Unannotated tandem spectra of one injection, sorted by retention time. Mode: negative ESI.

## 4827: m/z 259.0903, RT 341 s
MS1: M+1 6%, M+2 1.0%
74.025; 100 / 118.051; 86 / 140.031; 2

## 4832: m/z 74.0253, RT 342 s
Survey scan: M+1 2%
74.031; 100

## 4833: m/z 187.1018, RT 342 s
97.062; 50 / 123.088; 100 / 125.096; 50 / 145.096; 100

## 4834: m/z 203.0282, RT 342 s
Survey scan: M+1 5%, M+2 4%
45.998; 2 / 46.031; 1 / 61.989; 100 / 72.045; 1 / 74.025; 15 / 75.032; 1 / 83.013; 1 / 97.047; 1 / 118.052; 4 / 119.055; 2

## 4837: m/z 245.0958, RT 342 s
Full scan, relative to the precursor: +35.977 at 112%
41.015; 1 / 43.002; 4 / 59.013; 3 / 72.010; 4 / 72.028; 8 / 89.027; 3 / 100.021; 100 / 105.016; 3 / 144.052; 26 / 201.071; 4

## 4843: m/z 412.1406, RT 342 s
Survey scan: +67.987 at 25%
74.029; 21 / 88.039; 18 / 112.051; 11 / 118.052; 100 / 130.062; 18 / 140.038; 7 / 145.064; 7 / 229.073; 11 / 259.090; 18 / 271.105; 21

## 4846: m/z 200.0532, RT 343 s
74.025; 100 / 118.051; 20

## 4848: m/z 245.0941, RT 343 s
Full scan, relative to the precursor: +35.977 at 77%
41.014; 2 / 43.002; 10 / 72.009; 8 / 72.023; 6 / 74.023; 3 / 99.032; 3 / 100.021; 100 / 144.047; 53 / 201.061; 5 / 245.097; 3

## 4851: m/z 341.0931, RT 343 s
74.024; 18 / 118.049; 100 / 215.069; 2 / 259.086; 4

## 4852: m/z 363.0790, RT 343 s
59.012; 8 / 61.914; 8 / 74.023; 15 / 84.042; 8 / 108.009; 23 / 118.051; 100 / 123.016; 8 / 140.033; 8 / 200.055; 15 / 259.093; 15

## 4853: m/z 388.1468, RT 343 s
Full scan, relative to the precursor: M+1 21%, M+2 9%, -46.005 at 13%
59.019; 11 / 88.044; 17 / 89.023; 11 / 119.038; 11 / 141.065; 17 / 145.064; 72 / 185.057; 22 / 202.087; 100 / 259.102; 22 / 388.143; 68

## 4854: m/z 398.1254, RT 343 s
74.024; 31 / 98.038; 8 / 116.047; 21 / 118.052; 100 / 145.059; 8 / 202.081; 8 / 213.060; 8 / 215.069; 8 / 257.079; 12 / 259.088; 21

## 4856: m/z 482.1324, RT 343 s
74.025; 7 / 118.049; 78 / 164.065; 3 / 165.072; 2 / 185.055; 2 / 200.051; 5 / 215.061; 8 / 259.088; 100 / 260.102; 3 / 271.100; 3

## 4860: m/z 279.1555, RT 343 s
59.009; 2 / 74.025; 67 / 75.011; 3 / 75.919; 2 / 118.049; 100

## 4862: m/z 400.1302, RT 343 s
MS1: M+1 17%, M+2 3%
74.026; 12 / 118.051; 100 / 215.067; 6 / 259.090; 43

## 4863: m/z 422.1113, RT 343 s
74.030; 5 / 118.049; 100 / 123.021; 5 / 171.041; 2 / 199.106; 2 / 215.061; 5 / 237.049; 8 / 259.086; 44 / 281.072; 4 / 290.035; 3

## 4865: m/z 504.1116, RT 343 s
118.056; 72 / 156.027; 36 / 192.032; 54 / 259.093; 100 / 281.074; 54 / 290.033; 36 / 319.048; 36 / 363.077; 36 / 382.234; 36 / 382.245; 36

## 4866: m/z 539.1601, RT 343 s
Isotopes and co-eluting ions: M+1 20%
74.027; 6 / 116.043; 12 / 118.051; 42 / 176.004; 6 / 192.034; 12 / 192.044; 6 / 200.057; 6 / 215.063; 6 / 257.084; 24 / 259.097; 100

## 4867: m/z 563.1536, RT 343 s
118.052; 21 / 119.052; 6 / 200.059; 6 / 215.061; 6 / 259.086; 100 / 281.077; 6 / 334.066; 6 / 378.078; 12 / 378.111; 6 / 422.106; 12

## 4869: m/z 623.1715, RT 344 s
74.026; 2 / 118.049; 12 / 134.047; 5 / 200.053; 3 / 259.088; 100 / 260.102; 3 / 400.127; 4 / 400.147; 3 / 460.089; 3 / 595.140; 13

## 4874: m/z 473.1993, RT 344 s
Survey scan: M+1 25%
74.025; 10 / 113.023; 16 / 114.016; 5 / 118.049; 100 / 131.046; 5 / 186.089; 10 / 314.142; 83 / 411.161; 7 / 429.167; 54 / 473.199; 27

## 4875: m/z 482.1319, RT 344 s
74.025; 5 / 118.051; 100 / 131.048; 6 / 200.055; 6 / 215.069; 8 / 259.088; 88 / 314.137; 31 / 429.162; 17 / 473.193; 17 / 474.196; 6

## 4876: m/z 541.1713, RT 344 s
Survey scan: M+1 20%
74.026; 1 / 118.049; 45 / 215.065; 2 / 258.284; 1 / 259.088; 100 / 260.093; 3 / 429.170; 1

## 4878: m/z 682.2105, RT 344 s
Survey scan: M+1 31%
118.048; 8 / 134.046; 5 / 258.281; 2 / 259.088; 100 / 260.089; 3 / 400.127; 14 / 460.089; 2 / 541.168; 2 / 595.136; 13 / 596.137; 2

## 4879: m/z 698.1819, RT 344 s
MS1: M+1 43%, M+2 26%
118.052; 4 / 134.051; 1 / 200.051; 1 / 259.090; 100 / 260.091; 3 / 400.125; 15 / 541.152; 3 / 557.147; 3 / 595.126; 6 / 595.174; 4

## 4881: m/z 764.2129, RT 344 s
118.052; 3 / 200.057; 6 / 259.090; 100 / 260.084; 3 / 341.085; 3 / 400.133; 8 / 482.135; 6 / 541.171; 12 / 563.130; 3 / 682.203; 3

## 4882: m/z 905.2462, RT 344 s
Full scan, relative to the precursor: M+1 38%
259.088; 100 / 341.096; 11 / 400.127; 34 / 482.117; 11 / 482.138; 11 / 541.161; 11 / 541.184; 11 / 563.147; 11 / 623.159; 45 / 682.192; 14

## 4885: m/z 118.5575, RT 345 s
59.014; 100 / 74.025; 35 / 75.023; 2

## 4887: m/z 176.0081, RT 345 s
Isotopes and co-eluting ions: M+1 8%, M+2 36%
74.025; 100 / 129.091; 10

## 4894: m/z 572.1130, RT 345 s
111.017; 4 / 134.047; 55 / 211.002; 8 / 259.088; 3 / 305.017; 3 / 323.023; 8 / 328.040; 32 / 427.228; 4 / 437.054; 24 / 572.108; 100

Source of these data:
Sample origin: Homo sapiens
Acquired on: ABI Sciex 6600 TripleTOF
Study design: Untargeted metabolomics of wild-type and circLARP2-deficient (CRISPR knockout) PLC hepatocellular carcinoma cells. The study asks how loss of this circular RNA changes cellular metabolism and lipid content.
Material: Cultured cells
Genotype: wild type
Strain: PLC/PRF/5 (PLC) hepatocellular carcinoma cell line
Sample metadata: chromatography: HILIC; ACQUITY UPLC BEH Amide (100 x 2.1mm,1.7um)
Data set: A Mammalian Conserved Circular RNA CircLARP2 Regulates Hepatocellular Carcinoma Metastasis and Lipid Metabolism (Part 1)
